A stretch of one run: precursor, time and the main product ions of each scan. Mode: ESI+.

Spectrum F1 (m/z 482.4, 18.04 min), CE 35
MZ=465.1|INT=999, MZ=283.2|INT=752

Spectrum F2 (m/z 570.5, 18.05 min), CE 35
MZ=371.2|INT=999, MZ=553.1|INT=252, MZ=541.5|INT=25, MZ=177.0|INT=25, MZ=552.3|INT=24

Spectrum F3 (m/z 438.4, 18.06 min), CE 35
MZ=420.9|INT=999, MZ=239.1|INT=265

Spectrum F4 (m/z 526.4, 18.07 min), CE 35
MZ=327.2|INT=999, MZ=509.0|INT=528

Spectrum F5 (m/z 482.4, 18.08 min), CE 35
MZ=465.0|INT=999, MZ=283.2|INT=915, MZ=464.4|INT=88

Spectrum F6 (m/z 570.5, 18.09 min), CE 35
MZ=371.3|INT=999, MZ=553.0|INT=313, MZ=541.5|INT=36, MZ=265.0|INT=22, MZ=221.1|INT=21

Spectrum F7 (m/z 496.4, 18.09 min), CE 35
MZ=479.1|INT=999, MZ=283.2|INT=865, MZ=297.1|INT=30, MZ=177.1|INT=27

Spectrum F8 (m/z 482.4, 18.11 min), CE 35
MZ=465.0|INT=999, MZ=283.1|INT=783, MZ=177.1|INT=21

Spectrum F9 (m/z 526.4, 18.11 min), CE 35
MZ=327.1|INT=999, MZ=509.0|INT=564

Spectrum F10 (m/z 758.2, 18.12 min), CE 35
MZ=281.1|INT=999, MZ=503.0|INT=463, MZ=429.0|INT=306, MZ=341.1|INT=168, MZ=265.1|INT=81, MZ=355.0|INT=79, MZ=249.1|INT=77, MZ=415.1|INT=72, MZ=298.7|INT=48, MZ=325.1|INT=46, MZ=267.0|INT=32, MZ=327.1|INT=31

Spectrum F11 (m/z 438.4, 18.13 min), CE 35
MZ=421.0|INT=999, MZ=239.2|INT=282

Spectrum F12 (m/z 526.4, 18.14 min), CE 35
MZ=327.2|INT=999, MZ=509.0|INT=550
